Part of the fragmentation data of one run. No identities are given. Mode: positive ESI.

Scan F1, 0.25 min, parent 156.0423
74.0966[18]
75.0998[1]
96.9217[1]
96.9685[2]
98.9188[1]
110.0712[4]
112.0522[2]
130.0629[12]
131.0665[1]
156.0420[100]

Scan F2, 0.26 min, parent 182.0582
100.1119[2]
125.0210[10]
136.0756[1]
140.0682[1]
182.0578[100]

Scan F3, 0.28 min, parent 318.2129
80.9479[26]
114.8930[10]
134.0188[7]
135.0028[13]
140.0682[14]
144.1019[100]
145.1053[9]
175.1189[24]
191.0401[7]
203.0526[19]

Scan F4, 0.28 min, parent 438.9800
62.9820[4]
80.9479[11]
98.9188[3]
112.8957[12]
114.8930[5]
199.9907[5]
381.0240[14]
403.0075[100]
404.0104[11]

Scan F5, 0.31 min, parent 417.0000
199.9907[28]
255.0321[9]
269.0478[4]
323.0196[6]
337.0352[6]
359.0434[9]
381.0254[100]
382.0284[12]

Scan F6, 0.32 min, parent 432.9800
135.0029[5]
337.0611[19]
359.0438[5]
396.9989[100]
398.0023[11]
398.9992[5]

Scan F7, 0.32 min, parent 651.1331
269.0477[6]
315.0789[100]
316.0824[14]
359.0433[44]
360.0466[6]

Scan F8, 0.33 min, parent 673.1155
199.9907[8]
204.0244[9]
279.0552[4]
315.0788[69]
316.0825[9]
337.0613[100]
338.0644[14]
381.0254[33]
382.0284[5]
673.1161[5]

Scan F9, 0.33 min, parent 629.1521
204.0244[6]
279.0556[3]
315.0789[15]
337.0611[100]
338.0644[14]

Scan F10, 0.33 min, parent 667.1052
315.0789[53]
316.0826[6]
331.0530[18]
353.0349[5]
375.0161[100]
376.0191[13]
377.0167[6]

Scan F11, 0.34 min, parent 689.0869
315.0788[82]
316.0821[11]
331.0531[7]
337.0610[10]
353.0354[100]
354.0389[13]
355.0341[7]
396.9983[28]
397.9994[4]
689.0856[4]

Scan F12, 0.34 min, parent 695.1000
204.0245[12]
269.0481[22]
315.0792[74]
316.0839[9]
337.0611[64]
338.0666[9]
359.0435[100]
360.0473[12]
403.0074[34]
695.0982[14]

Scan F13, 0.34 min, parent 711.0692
203.0798[9]
204.0276[10]
315.0786[100]
316.0868[11]
331.0586[8]
337.0614[45]
353.0356[61]
359.0461[16]
375.0170[66]
418.9895[11]

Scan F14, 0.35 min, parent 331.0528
56.9652[5]
199.0759[4]
225.0544[10]
243.0648[9]
261.0787[2]
269.0437[5]
287.0544[15]
288.0621[2]
305.0649[5]
331.0529[100]

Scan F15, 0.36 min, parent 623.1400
199.0754[5]
225.0546[13]
243.0647[19]
261.0748[5]
269.0437[9]
287.0542[36]
305.0646[13]
331.0443[100]
332.0473[13]
349.0552[5]

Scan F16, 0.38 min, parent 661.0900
182.0452[5]
276.1483[5]
315.0788[100]
316.0824[19]
369.0040[32]

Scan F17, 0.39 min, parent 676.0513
58.0658[9]
160.0625[33]
315.0839[30]
317.0855[7]
331.0167[11]
331.0528[100]
332.0614[20]
337.0661[9]
403.0154[7]
460.9722[7]

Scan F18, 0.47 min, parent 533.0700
210.0533[11]
222.0436[29]
240.0579[13]
251.9839[11]
264.9871[41]
324.0004[100]
325.0088[12]
367.9910[29]
368.9986[15]
369.1112[39]

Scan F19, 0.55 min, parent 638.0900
132.0655[31]
160.0603[100]
161.0650[6]
247.0955[5]
292.8488[3]
293.0970[69]
294.1038[4]
539.5574[3]

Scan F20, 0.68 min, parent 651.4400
188.0728[7]
243.0460[6]
261.0540[100]
262.0612[22]
279.0693[33]
359.8040[4]
430.1162[5]
447.1338[47]
448.1429[19]
501.1098[4]

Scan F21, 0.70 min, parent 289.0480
84.9596[5]
192.0331[11]
215.0521[7]
217.0647[18]
235.0755[8]
243.0471[6]
261.0540[100]
262.0579[14]
279.0644[38]
280.0679[6]

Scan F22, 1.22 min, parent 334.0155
178.0199[10]
196.0300[11]
198.0456[13]
206.0150[11]
224.0227[100]
225.0285[10]
242.0355[23]
287.9844[98]
305.9991[31]
311.0038[10]

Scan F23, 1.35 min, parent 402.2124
81.0703[5]
123.1179[29]
145.0511[21]
171.9825[5]
202.1072[100]
203.1131[8]
224.0309[15]
282.9629[7]
396.7765[6]
402.2114[39]

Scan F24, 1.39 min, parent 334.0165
178.0198[34]
180.0349[17]
196.0298[12]
198.0454[14]
206.0148[12]
224.0228[100]
242.0355[14]
254.0359[16]
287.9844[100]
305.9939[55]

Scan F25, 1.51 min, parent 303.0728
70.0657[35]
172.0435[15]
226.8961[12]
227.9013[11]
263.9086[100]
281.9209[15]
285.1256[12]
286.9247[12]
289.7537[11]
303.0763[15]

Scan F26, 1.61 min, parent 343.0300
112.1001[15]
116.0717[26]
197.0150[28]
215.0224[84]
233.0348[10]
260.9767[9]
278.9841[100]
279.9899[9]
296.9933[60]
300.0271[24]

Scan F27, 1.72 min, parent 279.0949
124.0868[24]
149.0231[24]
156.0116[14]
204.0436[40]
213.9228[13]
215.0813[48]
243.0760[100]
244.0789[20]
261.0863[33]
279.0921[46]

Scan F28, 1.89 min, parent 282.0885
92.0493[13]
108.0443[31]
124.0869[63]
125.0905[17]
158.0065[42]
159.0102[8]
205.0467[12]
206.0388[100]
207.0425[18]
282.0892[35]

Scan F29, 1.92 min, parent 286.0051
181.0170[49]
184.0066[10]
199.0279[100]
200.0338[10]
217.0417[11]
244.9827[9]
262.9890[70]
263.9079[5]
280.9996[51]
282.0061[10]

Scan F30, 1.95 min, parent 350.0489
181.0171[35]
199.0277[80]
217.0410[10]
244.9824[14]
262.9888[97]
263.9960[12]
280.9995[100]
286.0040[26]
304.0146[16]
308.9699[5]

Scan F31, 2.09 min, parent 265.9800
117.0572[49]
143.0730[31]
145.0542[8]
169.0538[6]
195.9781[6]
220.9090[7]
223.9704[100]
224.9738[12]
225.9682[65]
265.9802[36]

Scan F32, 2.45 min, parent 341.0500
138.0569[7]
139.0408[6]
196.7965[6]
251.0587[100]
252.0645[11]
269.0735[40]
294.9098[8]
295.0475[71]
296.0548[13]
313.0632[13]

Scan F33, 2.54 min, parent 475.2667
86.0966[4]
102.0914[100]
103.0953[5]
123.1181[15]
128.1078[4]
168.1423[4]
233.9744[4]
258.0621[4]
308.7016[4]
461.5441[4]

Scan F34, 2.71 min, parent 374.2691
151.9543[5]
187.0892[18]
194.0830[6]
213.1049[5]
215.0849[10]
261.0866[47]
293.1055[5]
311.9603[5]
357.1854[10]
374.2688[100]

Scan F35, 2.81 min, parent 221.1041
90.9766[43]
149.0256[5]
154.9903[5]
174.9853[37]
175.0297[5]
176.9805[83]
194.9948[8]
198.0042[18]
199.9968[100]
205.1326[6]

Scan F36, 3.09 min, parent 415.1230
89.0602[5]
170.0282[7]
181.0858[100]
182.0920[13]
309.1010[23]
347.8651[10]
351.1141[12]
355.1077[16]
375.8569[6]
393.8684[4]

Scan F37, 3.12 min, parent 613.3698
81.0706[28]
102.0913[100]
103.0953[6]
115.0400[15]
118.0872[9]
123.1181[20]
159.0664[7]
216.1264[28]
312.1851[34]
401.2697[9]

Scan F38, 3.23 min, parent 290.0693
56.9652[12]
201.0546[60]
202.0583[12]
241.0748[7]
249.0466[6]
252.0303[8]
267.0532[100]
268.0564[13]
285.0635[77]
286.0667[13]

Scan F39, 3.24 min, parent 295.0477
56.9655[10]
160.0615[8]
161.0657[10]
232.9311[13]
250.9426[9]
255.0597[14]
267.0533[100]
268.0569[18]
285.0636[79]
286.0717[11]

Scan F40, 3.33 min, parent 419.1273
215.0433[10]
230.0631[18]
243.0620[7]
244.0685[8]
271.0886[20]
272.0964[7]
316.0533[5]
316.0868[100]
317.0893[20]
373.1267[8]

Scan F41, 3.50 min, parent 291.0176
55.9352[14]
132.0655[59]
133.0648[83]
134.0698[10]
160.0603[100]
183.0135[14]
210.0000[11]
224.0155[9]
268.0021[30]
286.0173[11]

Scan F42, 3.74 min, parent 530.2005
154.9319[12]
172.9427[39]
190.9532[36]
195.9588[27]
213.9691[26]
407.1186[12]
425.1301[35]
426.1324[10]
443.1410[100]
444.1442[26]

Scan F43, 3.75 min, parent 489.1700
123.0426[12]
172.9453[40]
190.9551[10]
229.0883[11]
327.1661[10]
345.1786[12]
363.1894[13]
425.1382[37]
443.1402[100]
444.1505[29]

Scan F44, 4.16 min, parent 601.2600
95.0866[4]
155.0115[4]
184.0753[5]
285.1247[9]
299.1382[100]
300.1421[21]
301.1226[4]
301.1546[5]
303.1378[13]
341.3114[15]

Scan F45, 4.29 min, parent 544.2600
184.0732[100]
406.1629[7]
408.1747[28]
424.1773[7]
426.1849[82]
427.1881[27]
444.1946[30]
445.2063[9]
462.2152[21]
463.2179[7]

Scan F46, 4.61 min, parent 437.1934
61.9497[4]
163.8547[6]
184.0749[10]
187.1806[6]
202.1103[7]
282.7557[6]
296.0992[6]
308.1283[10]
437.1932[100]

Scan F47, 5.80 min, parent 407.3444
57.0709[11]
69.0709[8]
71.0865[8]
86.0974[13]
125.0018[6]
184.0765[100]
185.0801[6]
262.2574[11]
264.2679[29]
265.2771[6]

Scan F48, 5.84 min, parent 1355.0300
81.0707[4]
86.0964[29]
95.0863[4]
146.9817[60]
184.0732[100]
185.0767[9]
597.4863[7]
721.4905[4]
780.5660[4]

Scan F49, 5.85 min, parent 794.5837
86.0964[22]
124.9998[4]
146.9818[23]
184.0733[100]
185.0769[5]

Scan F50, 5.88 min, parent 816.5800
69.0700[4]
83.0855[3]
86.0964[21]
124.9998[4]
146.9817[19]
184.0733[100]
185.0769[9]
186.0804[3]

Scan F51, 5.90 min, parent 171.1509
55.0551[3]
72.0454[53]
72.0817[3]
83.0865[14]
86.0973[7]
89.0720[78]
130.0622[6]
171.1519[100]

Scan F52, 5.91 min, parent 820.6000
86.0963[24]
124.9999[4]
146.9817[16]
184.0733[100]
185.0771[7]

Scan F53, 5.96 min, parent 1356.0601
86.0964[12]
146.9818[11]
184.0733[100]
185.0768[7]

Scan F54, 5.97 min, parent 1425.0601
71.0861[4]
79.0550[3]
86.0964[67]
146.9818[100]
184.0750[4]
645.4868[19]
646.4963[4]
828.5686[8]
829.5637[3]

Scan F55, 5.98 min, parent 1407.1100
86.0964[26]
146.9817[38]
184.0733[100]
185.0782[5]

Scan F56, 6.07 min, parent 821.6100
86.0964[24]
125.0001[5]
146.9817[19]
184.0733[100]
185.0773[6]

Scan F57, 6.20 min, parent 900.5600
57.0706[4]
71.0861[4]
83.0863[4]
86.0964[52]
105.0711[4]
146.9819[100]
184.0762[23]
649.5285[14]
650.5279[6]
760.4136[4]

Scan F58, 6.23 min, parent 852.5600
86.0964[37]
95.0865[4]
125.0014[4]
146.9816[48]
184.0734[100]
185.0787[4]
669.4993[3]

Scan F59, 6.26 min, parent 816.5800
69.0701[5]
86.0964[22]
124.9997[4]
146.9818[19]
184.0734[100]
185.0770[9]

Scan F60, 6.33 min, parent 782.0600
86.0964[21]
124.9999[4]
146.9818[25]
184.0733[100]
185.0769[4]
598.4872[5]

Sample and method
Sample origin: Homo sapiens
Acquired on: Q Exactive
Preparation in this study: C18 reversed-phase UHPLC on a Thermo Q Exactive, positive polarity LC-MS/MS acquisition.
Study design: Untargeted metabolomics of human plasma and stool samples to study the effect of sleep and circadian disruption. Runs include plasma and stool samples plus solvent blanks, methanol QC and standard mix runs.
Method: C18 RP-UHPLC, positive mode, Q Exactive
Material: blood plasma
Title: ONR HumanStudy
Tags: Sleep
